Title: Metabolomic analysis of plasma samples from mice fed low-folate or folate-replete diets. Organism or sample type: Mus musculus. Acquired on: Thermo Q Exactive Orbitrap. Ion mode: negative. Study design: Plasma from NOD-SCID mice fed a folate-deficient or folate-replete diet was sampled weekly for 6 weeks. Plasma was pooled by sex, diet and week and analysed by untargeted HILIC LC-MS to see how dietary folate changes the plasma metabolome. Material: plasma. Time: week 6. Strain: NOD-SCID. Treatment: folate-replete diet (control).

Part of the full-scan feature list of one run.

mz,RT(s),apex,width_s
90.952,98,1.5e5,30
890.561,98,1.5e5,12
258.191,98,1.4e5,12
695.470,98,1.4e5,27
788.524,98,1.4e5,13
722.489,98,1.3e5,15
333.281,98,1.3e5,14
356.268,98,1.1e5,12
806.566,98,6.5e4,10
501.396,99,4.1e5,15
738.511,99,4.0e5,21
132.868,99,3.6e5,45
236.179,99,2.6e5,16
742.542,99,2.4e5,12
792.545,99,2.2e5,21
748.533,99,1.9e5,16
357.281,99,1.6e5,17
94.069,99,1.6e5,18
714.513,99,1.4e5,22
386.238,99,1.4e5,12
381.233,99,1.3e5,6
521.422,99,1.2e5,15
730.483,99,1.2e5,10
804.558,99,1.1e5,13
788.553,99,1.1e5,12
93.845,99,1.1e5,22
549.454,99,1.0e5,7
588.469,99,9.3e4,12
335.297,99,8.4e4,12
698.490,100,4.0e5,22
766.545,100,3.6e5,15
449.365,100,3.5e5,16
671.468,100,3.5e5,20
279.164,100,3.4e5,13
309.175,100,2.9e5,12
841.550,100,2.7e5,14
91.066,100,2.6e5,20
475.381,100,2.5e5,15
286.223,100,2.3e5,14
571.168,100,2.1e5,14
726.515,100,1.9e5,17
263.202,100,1.8e5,10
722.518,100,1.8e5,17
435.958,100,1.7e5,8
723.498,100,1.7e5,22
430.378,100,1.6e5,12
790.544,100,1.6e5,20
832.576,100,1.5e5,22
329.192,100,1.5e5,22
451.380,100,1.4e5,13
816.581,100,1.4e5,13
136.863,100,1.3e5,12
593.480,100,1.3e5,15
279.360,100,1.2e5,8
91.178,100,1.1e5,31
323.190,100,1.0e5,8
281.376,100,9.3e4,6
96.735,100,8.4e4,13
545.422,100,7.3e4,10
854.597,100,7.0e4,9
311.296,101,4.2e5,20
699.500,101,3.7e5,23
471.349,101,2.9e5,15
295.265,101,2.3e5,16
817.548,101,2.3e5,16
260.207,101,1.5e5,12
308.297,101,1.5e5,17
337.206,101,1.5e5,10
673.484,101,1.3e5,15
750.550,101,1.3e5,15
420.321,101,1.3e5,14
70.314,101,1.2e5,12
245.184,101,1.2e5,12
423.349,101,1.2e5,10
222.665,101,1.2e5,17
321.244,101,1.2e5,8
467.375,101,1.1e5,7
285.215,101,7.5e4,14
355.265,103,3.3e5,15
763.566,103,3.1e5,23
461.328,103,2.7e5,14
259.200,103,2.2e5,18
307.159,103,2.0e5,8
509.290,103,1.9e5,17
761.551,103,1.7e5,29
794.560,103,1.6e5,31
491.375,103,1.6e5,12
489.360,103,1.2e5,9
209.657,103,9.6e4,13
219.170,103,8.1e4,10
443.318,104,4.2e5,14
265.218,104,2.4e5,15
517.391,104,2.4e5,17
393.302,104,2.1e5,15
415.286,104,2.1e5,15
252.205,104,1.6e5,8
236.106,104,1.6e5,22
519.407,104,1.5e5,15
474.368,104,1.3e5,25
283.229,104,1.3e5,13
79.957,104,1.2e5,16
572.171,104,9.0e4,13
249.186,105,3.7e5,11
421.333,105,3.0e5,15
390.241,105,2.9e5,11
319.229,105,2.2e5,13
849.608,105,2.1e5,40
757.564,105,2.0e5,25
353.201,105,1.8e5,12
483.273,105,1.4e5,13
493.391,105,1.2e5,13
533.385,105,1.1e5,9
507.370,105,1.0e5,17
537.417,105,1.0e5,15
279.354,105,9.9e4,7
265.157,105,9.3e4,5
91.064,105,8.2e4,25
236.681,105,8.2e4,16
463.344,106,3.7e5,14
231.168,106,3.3e5,15
196.985,106,3.0e5,11
289.054,106,2.8e5,7
293.213,106,2.6e5,16
134.865,106,2.1e5,17
631.347,106,2.0e5,24
275.202,106,1.9e5,11
508.277,106,1.8e5,16
767.548,106,1.8e5,22
435.313,106,1.7e5,14
195.176,106,1.6e5,8
450.368,106,1.5e5,15
603.465,106,1.4e5,11
459.313,106,1.4e5,14
764.567,106,1.3e5,39
632.360,106,1.3e5,22
433.333,106,1.3e5,13
433.296,106,1.2e5,6
598.316,106,1.2e5,21
429.302,106,1.0e5,18
209.155,107,3.8e5,17
339.255,107,3.8e5,15
205.160,107,3.8e5,13
608.359,107,3.7e5,14
612.392,107,3.3e5,25
223.029,107,3.0e5,14
377.201,107,2.5e5,9
389.271,107,2.3e5,9
255.125,107,2.1e5,13
264.161,107,2.1e5,18
196.147,107,1.6e5,16
743.546,107,1.3e5,14
232.176,107,1.0e5,10
311.223,108,3.3e5,14
213.186,108,3.2e5,9
210.163,108,3.1e5,11
598.375,108,2.9e5,17
313.239,108,2.8e5,20
300.976,108,2.3e5,7
125.900,108,1.9e5,20
365.271,108,1.5e5,8
335.224,108,1.5e5,28
270.216,108,1.5e5,8
465.360,108,1.5e5,20
227.208,108,1.4e5,9
337.239,108,1.3e5,16
294.172,108,1.3e5,8
601.450,108,1.2e5,13
477.323,108,1.2e5,6
267.197,110,3.1e5,13
224.179,110,2.4e5,24
215.166,110,1.9e5,16
502.294,110,1.8e5,9
368.290,110,1.7e5,15
363.255,110,1.6e5,7
574.317,110,1.5e5,20
239.202,110,1.4e5,15
235.134,110,1.2e5,14
98.398,110,1.2e5,5
195.139,111,4.1e5,11
221.155,111,4.0e5,16
610.376,111,3.5e5,24
197.155,111,2.5e5,13
269.140,111,2.3e5,11
482.240,111,2.3e5,21
211.171,111,2.0e5,15
305.050,111,1.8e5,6
223.135,111,1.8e5,17
956.606,111,1.6e5,20
407.281,111,1.6e5,9
315.255,111,1.5e5,10
240.161,111,1.5e5,7
544.341,111,1.2e5,26
436.284,111,1.0e5,18
568.364,111,1.0e5,17
464.315,111,1.0e5,11
595.291,111,1.0e5,18
252.161,112,4.1e5,8
492.311,112,4.0e5,21
566.328,112,3.3e5,23
484.260,112,3.0e5,22
556.283,112,2.6e5,16
620.296,112,2.4e5,15
371.209,112,2.1e5,9
485.266,112,1.9e5,16
251.130,112,1.8e5,9
78.959,112,1.8e5,21
188.097,112,1.7e5,13
78.958,112,1.4e5,26
489.227,112,9.7e4,7
183.139,113,3.9e5,9
570.343,113,3.3e5,21
496.275,113,3.2e5,17
243.197,113,2.3e5,13
952.576,113,2.2e5,15
183.103,113,2.1e5,16
267.161,113,2.0e5,10
125.001,113,1.9e5,9
227.166,113,1.7e5,17
455.220,113,1.7e5,20
315.048,113,1.5e5,6
508.259,113,1.5e5,25
494.265,113,1.3e5,14
609.365,113,1.2e5,24
94.068,113,1.2e5,8
893.581,113,1.1e5,15
519.330,114,3.5e5,24
213.150,114,2.5e5,11
490.295,114,2.5e5,20
954.589,114,1.9e5,14
187.134,114,1.8e5,23
503.301,114,1.8e5,21
989.663,114,1.5e5,14
578.348,114,1.4e5,22
270.171,114,1.4e5,8
526.294,114,1.3e5,20
933.608,114,1.2e5,13
109.977,114,1.0e5,13
109.975,114,9.9e4,17
319.214,114,9.7e4,9
408.225,114,9.4e4,20
928.574,115,4.0e5,15
550.316,115,3.7e5,20
904.575,115,2.7e5,16
226.182,115,2.3e5,22
249.150,115,1.9e5,7
262.145,115,1.7e5,9
564.333,115,1.7e5,13
79.957,115,1.7e5,6
611.380,115,1.7e5,20
942.591,115,1.4e5,9
139.084,115,8.3e4,16
106.041,115,7.7e4,28
149.010,116,2.8e5,7
492.250,116,2.1e5,18
507.253,116,2.0e5,18
166.041,116,1.6e5,6
523.361,116,1.5e5,23
587.367,116,1.4e5,21
521.346,116,1.2e5,14
191.108,116,1.1e5,8
355.265,116,1.1e5,6
149.097,118,3.0e5,11
110.976,118,2.9e5,6
211.134,118,2.5e5,11
365.141,118,2.1e5,11
932.604,118,1.6e5,16
381.205,118,1.6e5,29
339.689,118,1.5e5,17
250.065,118,1.4e5,14
167.037,118,1.2e5,7
486.276,118,8.4e4,9
231.007,119,4.0e5,8
224.130,119,3.9e5,10
179.092,119,3.6e5,11
419.257,119,2.2e5,24
248.130,119,2.1e5,7
579.315,119,2.0e5,18
325.239,119,1.8e5,11
121.102,119,1.6e5,6
316.043,119,1.5e5,7
214.146,119,1.3e5,8
231.093,119,1.3e5,5
214.182,119,1.2e5,8
673.486,119,9.2e4,20
496.332,119,8.9e4,14
499.294,120,3.1e5,14
256.192,120,2.7e5,7
540.332,120,2.0e5,20
528.295,120,1.9e5,12
278.226,120,1.8e5,14
162.116,120,1.7e5,10
542.347,120,1.5e5,17
504.309,120,1.4e5,17
425.232,120,1.3e5,14
469.254,120,1.3e5,23
125.900,120,1.3e5,6
272.187,120,1.2e5,10
953.579,120,1.1e5,13
538.316,120,1.1e5,16
211.098,120,7.3e4,20
147.118,121,3.5e5,7
245.049,121,2.5e5,8
431.220,121,2.2e5,22
233.076,121,2.1e5,10
231.161,121,1.4e5,10
290.144,121,1.0e5,5
726.517,121,9.4e4,14
512.268,122,2.2e5,13
329.234,122,1.3e5,6
333.208,122,1.2e5,12
369.157,122,9.7e4,6
323.162,122,9.6e4,6
423.253,122,9.4e4,15
672.472,122,8.4e4,8
661.390,122,7.2e4,10
159.103,123,3.5e5,13
163.077,123,3.5e5,7
158.119,123,2.5e5,7
345.208,123,2.1e5,13
239.049,123,1.0e5,5
248.974,123,9.1e4,15
145.124,123,8.0e4,10
861.555,123,7.8e4,24
323.224,123,7.7e4,10
213.093,124,3.9e5,7
187.098,124,3.3e5,7
154.100,124,1.5e5,6
217.018,124,1.3e5,7
170.119,124,8.7e4,20
373.152,124,8.4e4,5
583.258,126,2.8e5,12
321.193,126,2.6e5,8
225.150,126,2.2e5,9
209.130,126,2.1e5,8
125.900,126,1.9e5,8
252.080,126,1.8e5,14
309.208,126,1.7e5,13
243.174,126,1.5e5,6
229.145,126,1.2e5,21
519.750,126,1.1e5,5
737.512,126,8.5e4,5
213.077,126,7.8e4,19
415.198,127,1.3e5,6
136.863,127,8.9e4,23
343.214,127,8.6e4,9
859.537,127,8.5e4,13
152.036,127,8.0e4,106
238.109,128,2.5e5,147
405.266,128,2.3e5,10
285.208,128,2.3e5,8
668.402,128,2.2e5,9
142.100,128,1.8e5,5
169.088,128,1.6e5,12
249.071,128,1.4e5,9
250.055,128,8.9e4,5
181.087,128,7.4e4,14
141.092,129,4.2e5,9
212.130,129,3.1e5,6
173.119,129,3.0e5,7
245.140,129,2.2e5,7
221.038,129,2.1e5,6
295.192,129,1.9e5,8
196.098,129,1.2e5,5
199.134,129,1.1e5,18
263.202,129,9.6e4,5
240.125,129,8.3e4,7
305.177,129,8.0e4,7
249.186,130,3.6e5,5
376.227,130,2.7e5,6
145.087,130,2.4e5,5
237.187,130,2.3e5,6
127.077,130,2.2e5,9
271.192,130,2.1e5,6
227.087,130,2.1e5,6
377.271,130,1.9e5,9
380.258,130,1.9e5,10
216.124,130,1.6e5,5
552.248,130,1.6e5,5
273.171,130,1.5e5,7
813.740,130,1.5e5,5
347.154,130,1.4e5,10
298.980,130,1.4e5,9
209.119,130,1.4e5,7
184.098,130,1.3e5,5
201.114,130,1.3e5,15
307.192,130,1.2e5,12
325.203,130,1.2e5,7
344.209,130,1.2e5,8
175.098,130,1.1e5,6
153.092,130,1.0e5,18
244.156,130,9.5e4,7
154.088,130,9.4e4,15
327.219,130,8.8e4,8
398.139,130,8.0e4,7
393.266,130,8.0e4,7
285.171,130,7.5e4,9
261.150,130,6.0e4,5
197.155,130,6.0e4,17
113.061,130,5.7e4,69
256.156,131,4.2e5,6
